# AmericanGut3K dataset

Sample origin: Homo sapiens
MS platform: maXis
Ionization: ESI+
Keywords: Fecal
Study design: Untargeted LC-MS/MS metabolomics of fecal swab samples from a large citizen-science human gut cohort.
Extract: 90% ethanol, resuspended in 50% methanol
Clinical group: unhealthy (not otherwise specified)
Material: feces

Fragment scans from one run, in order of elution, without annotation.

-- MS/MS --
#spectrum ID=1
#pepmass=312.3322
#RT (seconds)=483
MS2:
85.100 83
89.078 50
95.084 80
97.100 54
151.142 59
172.117 47
192.164 52
195.133 54
231.203 52
274.224 83
284.285 54
305.906 78
310.308 161
312.327 1000

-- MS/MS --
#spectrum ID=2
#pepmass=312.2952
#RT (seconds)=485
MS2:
81.069 73
95.086 60
131.083 55
141.167 62
149.133 55
154.164 44
219.957 106
270.275 106
271.286 83
275.101 96
310.325 52
312.295 1000

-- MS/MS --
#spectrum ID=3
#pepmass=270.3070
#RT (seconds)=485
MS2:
223.200 862
230.137 1000
252.262 828

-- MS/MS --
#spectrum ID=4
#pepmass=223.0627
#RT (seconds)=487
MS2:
91.041 132
137.965 114
139.939 120
150.126 138
162.067 216
177.955 150
182.942 180
191.001 270
200.967 491
206.131 168
206.192 120
207.033 341
221.107 96
223.066 1000

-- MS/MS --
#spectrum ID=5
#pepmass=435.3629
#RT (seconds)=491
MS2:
98.984 1000
116.995 99
170.193 22
267.171 50
311.292 201
311.345 23
312.299 32
417.295 30
417.361 41

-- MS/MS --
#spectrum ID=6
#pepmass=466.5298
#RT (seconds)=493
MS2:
84.080 61
133.084 88
146.091 69
155.095 71
161.098 67
177.164 65
222.089 86
224.063 65
227.198 65
270.272 67
283.179 67
323.276 63
382.201 67
466.531 1000

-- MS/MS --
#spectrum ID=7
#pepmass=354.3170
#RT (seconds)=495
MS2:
77.007 68
85.103 79
107.055 82
117.071 145
175.133 82
195.220 108
296.278 85
312.187 91
312.266 96
313.290 354
331.245 76
331.301 1000
332.302 238
349.882 79

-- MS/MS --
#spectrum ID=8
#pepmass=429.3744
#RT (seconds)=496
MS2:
133.065 62
135.117 58
159.116 64
163.108 139
165.090 378
173.135 47
190.085 56
201.125 66
203.139 56
205.124 111
233.150 68
329.903 55
427.301 211
429.376 1000

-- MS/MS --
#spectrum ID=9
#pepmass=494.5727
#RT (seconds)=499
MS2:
87.049 47
98.984 101
99.116 32
101.097 35
151.100 33
199.166 34
242.278 53
243.286 54
255.202 35
267.167 32
270.314 32
299.114 32
492.552 49
494.567 1000

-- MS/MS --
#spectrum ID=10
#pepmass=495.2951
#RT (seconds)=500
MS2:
80.975 130
98.984 136
167.142 153
177.161 110
229.025 93
247.250 126
265.258 130
283.263 183
338.285 100
434.316 103
453.341 106
480.430 169
492.547 156
495.301 1000

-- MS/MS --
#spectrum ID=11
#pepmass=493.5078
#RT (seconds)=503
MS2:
95.086 389
98.985 1000
123.119 389
143.105 333
177.160 444
181.161 367
212.240 322
247.239 411
255.049 289
265.252 578
267.174 333
283.269 645
433.336 289
439.318 300

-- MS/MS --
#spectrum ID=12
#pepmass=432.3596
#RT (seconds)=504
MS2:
98.984 1000
151.077 104
152.082 57
164.077 162
165.090 104
166.089 74
167.070 55
178.125 46
189.089 136
190.090 56
191.106 730
192.116 74
206.125 48
432.357 417
